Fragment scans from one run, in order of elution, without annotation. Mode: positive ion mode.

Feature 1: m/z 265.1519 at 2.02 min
strong (>30%): 145.028 177.055
medium (5-30%): 117.032 118.034 146.032 149.059 178.058
weak (<5%): 134.038 179.063

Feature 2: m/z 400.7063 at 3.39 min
strong (>30%): 132.080 159.091 170.061 229.156
medium (5-30%): 112.088 115.053 130.064 142.064 144.079 160.093 171.067 185.056 212.105 237.097 254.123 271.150 368.233 386.183

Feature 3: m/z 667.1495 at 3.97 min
strong (>30%): 287.055 622.029
medium (5-30%): 288.058 623.030
weak (<5%): 164.069 540.005

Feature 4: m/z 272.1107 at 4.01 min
strong (>30%): 153.017 163.040

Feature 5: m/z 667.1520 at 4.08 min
strong (>30%): 287.055
medium (5-30%): 288.059 622.030
weak (<5%): 289.062 301.069 535.114 536.113 623.033 667.148

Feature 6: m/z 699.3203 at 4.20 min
strong (>30%): 699.321
medium (5-30%): 271.058 317.066 423.235 519.259 520.267 521.273 522.278 697.300
weak (<5%): 203.051 299.080 357.200 358.151 375.051 537.271

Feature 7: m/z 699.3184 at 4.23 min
strong (>30%): 699.318
medium (5-30%): 519.259 521.273 522.275
weak (<5%): 203.056 268.116 301.070 317.060 358.151 423.236 520.263 617.149 697.310

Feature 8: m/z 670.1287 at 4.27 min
strong (>30%): 271.060 622.030
medium (5-30%): 272.065 293.043 345.028 363.041 587.137 603.103 623.035 629.148 651.156
weak (<5%): 273.064 287.056 294.044 387.040 437.055 519.113 604.108

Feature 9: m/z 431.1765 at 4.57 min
strong (>30%): 219.017 237.026 279.039
medium (5-30%): 121.100 133.100 158.996 165.087 177.007 189.007 189.158 200.042 201.007 255.040 261.029 280.046 297.049 321.052 357.178

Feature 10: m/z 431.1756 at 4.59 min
strong (>30%): 219.019 237.028 279.040
medium (5-30%): 98.975 121.100 143.002 149.132 158.998 177.007 189.163 201.008 255.036 261.029 280.041 321.050 353.177 371.192 399.184

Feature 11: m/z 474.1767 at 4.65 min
strong (>30%): 237.028 279.040
medium (5-30%): 127.037 133.100 189.007 189.165 201.008 219.016 255.032 261.026 271.061 275.048 280.046 283.211 321.047 331.033 389.035 471.224

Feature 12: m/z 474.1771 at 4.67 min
strong (>30%): 279.039
medium (5-30%): 189.164 201.006 219.019 237.029 255.037 261.029 280.041 321.050 347.028
weak (<5%): 119.086 121.101 133.101 135.116 147.116 234.039 297.046 389.039

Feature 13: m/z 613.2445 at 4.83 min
strong (>30%): 279.039
medium (5-30%): 85.029 129.053 201.008 219.017 237.029 261.028 271.243 280.044 321.049 335.064 347.028 363.060 389.040 407.050 467.074 489.254
weak (<5%): 161.130

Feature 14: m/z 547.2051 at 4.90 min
strong (>30%): 279.039
medium (5-30%): 85.028 97.028 121.100 145.048 219.019 237.030 261.029 280.043 281.046 297.044 303.231 321.052 335.068 363.064 364.068 389.039 467.072

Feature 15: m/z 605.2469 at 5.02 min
strong (>30%): 279.039
medium (5-30%): 85.028 129.054 219.019 237.028 261.029 271.242 280.044 321.050 335.066 389.040 407.050 467.071 489.255
weak (<5%): 121.101 201.006 297.050 347.029

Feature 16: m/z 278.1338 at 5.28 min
strong (>30%): 189.055
medium (5-30%): 131.003 131.050 190.060 243.100
weak (<5%): 133.100 161.063

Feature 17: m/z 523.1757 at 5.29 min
strong (>30%): 121.065 521.274
medium (5-30%): 203.052 282.080 296.059 300.084 325.087 359.220
weak (<5%): 122.068 164.071 165.055 185.046 208.044 268.070 299.073 311.074 360.227 431.126

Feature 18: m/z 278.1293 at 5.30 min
strong (>30%): 131.048 189.055
medium (5-30%): 159.044 190.059 243.104
weak (<5%): 201.050 231.104

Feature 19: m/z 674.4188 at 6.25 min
strong (>30%): 245.083
medium (5-30%): 201.093 246.087 247.080
weak (<5%): 142.019 143.030 186.070 202.099 244.074

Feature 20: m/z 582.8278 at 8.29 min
strong (>30%): 526.286 582.828
medium (5-30%): 86.096 359.708 376.695 417.228 441.224 441.718 459.763 460.273 482.768 503.286 517.282 517.780 526.786 527.287 573.822 574.319

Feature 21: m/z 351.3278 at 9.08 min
strong (>30%): 351.327
medium (5-30%): 124.999 184.074 264.271
weak (<5%): 185.077 225.186 240.200 265.273

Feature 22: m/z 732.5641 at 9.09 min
strong (>30%): 184.073 262.253 280.264 552.499
medium (5-30%): 169.160 185.078 250.253 263.238 268.265 272.259 281.264 298.273 516.480 534.491 535.491 553.504 730.537
weak (<5%): 245.226

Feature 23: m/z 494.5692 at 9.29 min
strong (>30%): 494.567
weak (<5%): 493.347

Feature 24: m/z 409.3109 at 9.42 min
strong (>30%): 284.177 409.311
medium (5-30%): 95.087 135.115 137.132 153.054 175.072 230.130 269.156 270.157 285.181
weak (<5%): 107.084 119.087 123.117 137.061 215.107 258.160 283.169

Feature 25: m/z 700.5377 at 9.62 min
strong (>30%): 184.073 276.269
medium (5-30%): 244.227 259.243 277.272 294.280 340.285 502.464 503.466 504.478 520.473 521.477 682.527
weak (<5%): 247.243 310.274 322.274 341.289 683.531

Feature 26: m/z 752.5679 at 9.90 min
strong (>30%): 184.073 276.269 494.496
medium (5-30%): 259.243 277.271 294.280 392.317 495.497 554.495 555.497 556.511 572.504 734.556
weak (<5%): 185.077 264.268 492.476 573.506 735.563

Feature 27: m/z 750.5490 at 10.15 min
strong (>30%): 750.550
medium (5-30%): 184.074
weak (<5%): 148.996 494.493 609.498 747.495

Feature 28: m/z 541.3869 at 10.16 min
strong (>30%): 264.269 541.387
medium (5-30%): 265.273 282.277
weak (<5%): 266.280 283.282 520.497

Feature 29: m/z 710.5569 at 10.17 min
strong (>30%): 184.073 276.269
medium (5-30%): 185.078 259.243 272.259 277.273 294.279 311.260 338.307 368.315 530.495 531.495 532.511 548.506 571.472 572.477 710.555
weak (<5%): 549.504

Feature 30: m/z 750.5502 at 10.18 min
strong (>30%): 750.550
medium (5-30%): 184.073
weak (<5%): 185.076 359.258 496.331 609.491

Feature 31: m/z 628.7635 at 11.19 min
strong (>30%): 628.757
medium (5-30%): 313.275 327.256 353.266 354.278 355.288 371.245 375.248 383.313 447.291 467.817 521.455 563.365 621.422 625.465
weak (<5%): 467.319 586.433 625.399

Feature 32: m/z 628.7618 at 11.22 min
strong (>30%): 628.761
medium (5-30%): 232.113 327.253 355.287 381.301 383.313 409.328 418.243 474.312 521.457 530.372 531.382 586.443 625.494

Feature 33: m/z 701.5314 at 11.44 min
strong (>30%): 699.518 701.533
medium (5-30%): 164.009 291.192 317.209 409.334 417.259 561.486 562.498 575.498 611.469 698.512
weak (<5%): 121.100 293.200 419.269 698.465 698.944 699.383

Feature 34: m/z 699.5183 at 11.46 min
strong (>30%): 699.522
medium (5-30%): 291.192 317.204 319.224 409.333 417.266 561.491 575.504 611.465 696.799 697.139 697.471 697.799
weak (<5%): 164.008 379.289 383.318 562.499 599.495

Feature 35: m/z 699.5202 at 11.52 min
strong (>30%): 699.518
medium (5-30%): 317.210 383.314 443.277 561.483 562.488 575.503 611.465 696.800 697.139 697.480 697.804
weak (<5%): 384.319 405.296 445.291 576.507 613.482 639.501

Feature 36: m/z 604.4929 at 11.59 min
strong (>30%): 604.495
weak (<5%): 264.276 601.537

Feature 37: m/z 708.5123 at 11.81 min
strong (>30%): 495.268 551.330 552.334 607.393 608.396 663.455 664.458
medium (5-30%): 439.200 496.269 553.337 609.400 665.465
weak (<5%): 440.213 497.275 610.409 666.475 705.552 708.505

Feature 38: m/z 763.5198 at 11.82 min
strong (>30%): 101.071 184.073
medium (5-30%): 185.078 761.624
weak (<5%): 59.060 98.073 100.112 102.059 102.074 184.035 186.080 663.459 760.585 761.566

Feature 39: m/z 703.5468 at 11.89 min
strong (>30%): 701.531 703.551
medium (5-30%): 319.225 445.293 613.475 701.810
weak (<5%): 291.200 293.211 321.244 383.317 409.332 411.357 447.302 561.493 575.503 614.483 615.499 700.552

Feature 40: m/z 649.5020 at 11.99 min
strong (>30%): 649.504
medium (5-30%): 155.069 282.282 299.213 300.289 327.259 355.284 365.229 393.264 449.327 495.441 496.449 517.428 636.600 647.430 647.482
weak (<5%): 265.259 518.418

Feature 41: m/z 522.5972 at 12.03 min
strong (>30%): 522.598
weak (<5%): 522.506

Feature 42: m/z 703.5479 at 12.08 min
strong (>30%): 701.532 703.550
medium (5-30%): 293.209 319.225 321.243 383.317
weak (<5%): 320.225 322.243 405.296 411.347 445.295 447.303 475.340 561.491 562.487 587.467 613.494 700.559

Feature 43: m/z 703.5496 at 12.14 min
strong (>30%): 703.549
medium (5-30%): 293.209 321.241 447.309 587.463 701.534
weak (<5%): 184.068 294.213 383.316 411.351 448.313 531.408 561.494 562.486 575.508 588.474 641.505 700.556

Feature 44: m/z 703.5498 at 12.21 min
strong (>30%): 703.550
medium (5-30%): 321.241 383.316 447.309 701.535
weak (<5%): 99.079 184.073 293.206 322.241 323.256 409.332 411.347 449.325 549.485 577.525 589.480 615.503 616.501

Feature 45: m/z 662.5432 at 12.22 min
strong (>30%): 662.542
medium (5-30%): 383.316 405.299 411.346 433.329 439.383 461.362 467.410 489.396 495.445
weak (<5%): 127.111 155.141 239.239 355.282 384.317 496.446 517.426 523.473

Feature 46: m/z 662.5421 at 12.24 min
strong (>30%): 383.316 662.543
medium (5-30%): 127.111 155.145 183.175 355.286 377.262 384.322 405.312 411.349 412.349 433.329 439.376 461.359 467.411 495.446 517.424 523.473

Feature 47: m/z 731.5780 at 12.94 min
strong (>30%): 731.581
medium (5-30%): 321.238 411.340 729.561
weak (<5%): 293.210 322.243 323.263 412.347 439.376 447.311 475.343 476.343 579.538 589.481 601.508 615.487 643.533 728.478

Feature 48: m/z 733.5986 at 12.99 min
strong (>30%): 731.581 733.596
medium (5-30%): 321.239 730.572
weak (<5%): 137.131 322.248 411.349 449.319 475.345 601.519 731.488

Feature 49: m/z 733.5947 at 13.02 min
strong (>30%): 731.576 733.596
weak (<5%): 184.069 293.209 321.237 322.241 411.352 433.331 439.378 449.323 475.331 579.533 580.540 615.498 617.515 643.514 730.568

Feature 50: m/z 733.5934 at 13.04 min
strong (>30%): 731.581 733.596
medium (5-30%): 184.073 321.240
weak (<5%): 265.179 323.257 411.350 437.363 439.377 447.310 449.322 475.336 477.352 561.437 617.533 675.555 730.561 731.467

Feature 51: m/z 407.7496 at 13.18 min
strong (>30%): 86.096 124.999 131.000 163.015 174.991 181.027 184.075 189.004
medium (5-30%): 143.000 144.994 170.994 183.029 185.015 191.001 199.002 203.024 215.021 337.166

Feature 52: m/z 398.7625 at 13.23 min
strong (>30%): 337.205
medium (5-30%): 86.095 115.964 124.998 163.017 184.073 319.194 331.217 338.208 355.216
weak (<5%): 116.971 117.959 133.970 181.027 313.205 320.201 339.210 356.219

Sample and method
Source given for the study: food metagenome
Acquired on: maXis
Run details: material: food; extract: ethanol-water; method: C18 reverse phase, positive ESI, maXis Impact HD
Title: GFOP - Food - Plate1-26;28
